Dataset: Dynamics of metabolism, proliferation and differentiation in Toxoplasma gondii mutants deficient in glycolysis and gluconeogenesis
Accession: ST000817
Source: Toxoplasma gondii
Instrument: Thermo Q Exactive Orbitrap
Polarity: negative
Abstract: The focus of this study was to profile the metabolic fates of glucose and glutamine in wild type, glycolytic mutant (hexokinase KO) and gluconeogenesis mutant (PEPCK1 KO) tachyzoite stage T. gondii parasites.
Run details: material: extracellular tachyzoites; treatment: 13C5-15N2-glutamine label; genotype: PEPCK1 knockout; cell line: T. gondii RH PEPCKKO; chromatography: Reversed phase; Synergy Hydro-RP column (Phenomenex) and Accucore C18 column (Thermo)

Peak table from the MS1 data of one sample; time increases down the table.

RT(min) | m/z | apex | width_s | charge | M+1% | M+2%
15.34 | 337.199 | 8.6e4 | 4 | - | - | -
15.35 | 459.333 | 8.9e4 | 3 | - | - | -
15.35 | 425.096 | 6.8e4 | 9 | - | - | -
15.36 | 463.303 | 1.7e5 | 10 | - | - | -
15.36 | 449.304 | 8.4e4 | 3 | - | - | -
15.36 | 296.890 | 6.8e4 | 7 | - | - | -
15.36 | 530.286 | 6.3e4 | 7 | - | - | -
15.37 | 305.176 | 6.0e4 | 5 | - | - | -
15.37 | 174.886 | 6.0e4 | 3 | - | - | -
15.38 | 569.103 | 6.5e4 | 9 | - | - | -
15.39 | 431.191 | 1.4e5 | 7 | 1 | 33 | -
15.40 | 506.289 | 1.1e5 | 6 | - | - | -
15.40 | 119.923 | 7.4e4 | 3 | - | - | -
15.40 | 653.302 | 7.0e4 | 6 | - | - | -
15.41 | 300.152 | 2.1e5 | 76 | - | - | -
15.42 | 745.557 | 9.5e4 | 4 | - | - | -
15.43 | 491.386 | 3.0e5 | 6 | 1 | 36 | -
15.43 | 785.514 | 1.0e5 | 6 | - | - | -
15.43 | 213.015 | 9.9e4 | 11 | - | - | -
15.43 | 191.007 | 7.3e4 | 4 | - | - | -
15.43 | 677.496 | 7.1e4 | 2 | - | - | -
15.43 | 173.044 | 6.9e4 | 4 | - | - | -
15.44 | 771.496 | 2.1e5 | 6 | 1 | 27 | -
15.44 | 405.174 | 1.6e5 | 6 | - | - | -
15.44 | 744.393 | 1.4e5 | 19 | - | - | -
15.44 | 796.511 | 1.3e5 | 5 | - | - | -
15.44 | 705.517 | 1.1e5 | 4 | - | - | -
15.44 | 170.089 | 1.0e5 | 1 | - | - | -
15.44 | 831.596 | 9.2e4 | 6 | - | - | -
15.44 | 367.244 | 7.8e4 | 6 | - | - | -
15.44 | 416.284 | 7.7e4 | 10 | - | - | -
15.44 | 852.497 | 7.5e4 | 1 | - | - | -
15.44 | 648.408 | 7.4e4 | 3 | - | - | -
15.44 | 284.114 | 6.9e4 | 6 | - | - | -
15.44 | 464.315 | 6.5e4 | 2 | - | - | -
15.44 | 811.530 | 6.4e4 | 6 | - | - | -
15.44 | 377.273 | 2.2e5 | 20 | - | - | -
15.44 | 838.483 | 1.4e5 | 5 | - | - | -
15.44 | 574.957 | 8.6e4 | 17 | - | - | -
15.44 | 798.525 | 8.0e4 | 8 | - | - | -
15.45 | 756.480 | 8.8e4 | 7 | - | - | -
15.45 | 860.693 | 8.0e4 | 10 | - | - | -
15.45 | 856.607 | 8.0e4 | 4 | - | - | -
15.45 | 762.465 | 7.1e4 | 7 | - | - | -
15.45 | 105.959 | 6.2e4 | 9 | - | - | -
15.45 | 569.103 | 6.0e4 | 2 | - | - | -
15.45 | 458.229 | 1.9e5 | 5 | - | - | -
15.45 | 393.278 | 1.4e5 | 2 | - | - | -
15.45 | 403.306 | 1.1e5 | 5 | - | - | -
15.45 | 305.248 | 8.4e4 | 2 | - | - | -
15.45 | 223.097 | 6.5e4 | 2 | - | - | -
15.45 | 321.210 | 6.2e4 | 5 | - | - | -
15.46 | 247.118 | 1.7e5 | 3 | - | - | -
15.46 | 172.069 | 1.4e5 | 28 | - | - | -
15.46 | 396.218 | 7.7e4 | 5 | - | - | -
15.46 | 101.980 | 6.9e4 | 4 | - | - | -
15.46 | 318.132 | 6.8e4 | 2 | - | - | -
15.46 | 239.092 | 6.4e4 | 3 | - | - | -
15.46 | 275.114 | 6.3e4 | 2 | - | - | -
15.48 | 132.922 | 3.5e5 | 6 | - | - | -
15.48 | 134.048 | 7.9e4 | 5 | - | - | -
15.48 | 211.060 | 7.2e4 | 5 | - | - | -
15.48 | 321.153 | 6.1e4 | 6 | - | - | -
15.48 | 133.922 | 6.1e4 | 2 | - | - | -
15.48 | 419.283 | 1.3e5 | 3 | - | - | -
15.48 | 287.971 | 1.1e5 | 20 | - | - | -
15.48 | 139.075 | 1.1e5 | 4 | - | - | -
15.48 | 695.354 | 9.9e4 | 5 | - | - | -
15.48 | 193.050 | 8.0e4 | 5 | - | - | -
15.48 | 309.207 | 7.4e4 | 4 | - | - | -
15.48 | 787.485 | 7.4e4 | 2 | - | - | -
15.48 | 138.859 | 7.2e4 | 2 | - | - | -
15.48 | 229.108 | 6.7e4 | 5 | - | - | -
15.48 | 393.172 | 6.2e4 | 1 | - | - | -
15.48 | 371.237 | 6.2e4 | 4 | - | - | -
15.48 | 437.071 | 6.0e4 | 3 | - | - | -
15.49 | 211.097 | 1.2e5 | 34 | - | - | -
15.49 | 215.165 | 7.9e4 | 7 | - | - | -
15.49 | 164.034 | 6.7e4 | 3 | - | - | -
15.49 | 225.113 | 1.3e5 | 5 | - | - | -
15.49 | 233.103 | 1.3e5 | 5 | - | - | -
15.49 | 219.087 | 9.0e4 | 4 | - | - | -
15.51 | 325.199 | 1.6e5 | 4 | - | - | -
15.51 | 705.382 | 1.0e5 | 5 | - | - | -
15.51 | 382.130 | 9.8e4 | 5 | - | - | -
15.51 | 181.086 | 8.8e4 | 24 | - | - | -
15.51 | 361.998 | 7.6e4 | 6 | - | - | -
15.51 | 271.191 | 6.2e4 | 3 | - | - | -
15.51 | 200.892 | 6.1e4 | 3 | - | - | -
15.51 | 198.896 | 1.4e5 | 11 | - | - | -
15.51 | 170.943 | 1.1e5 | 16 | - | - | -
15.51 | 303.145 | 7.4e4 | 7 | - | - | -
15.52 | 317.137 | 7.6e4 | 4 | - | - | -
15.52 | 356.148 | 6.9e4 | 2 | - | - | -
15.53 | 503.323 | 6.4e4 | 3 | - | - | -
15.53 | 356.187 | 8.8e4 | 2 | - | - | -
15.53 | 844.947 | 7.8e4 | 1 | - | - | -
15.53 | 856.607 | 6.9e4 | 4 | - | - | -
15.53 | 138.012 | 6.5e4 | 6 | - | - | -
15.55 | 184.915 | 7.4e4 | 9 | - | - | -
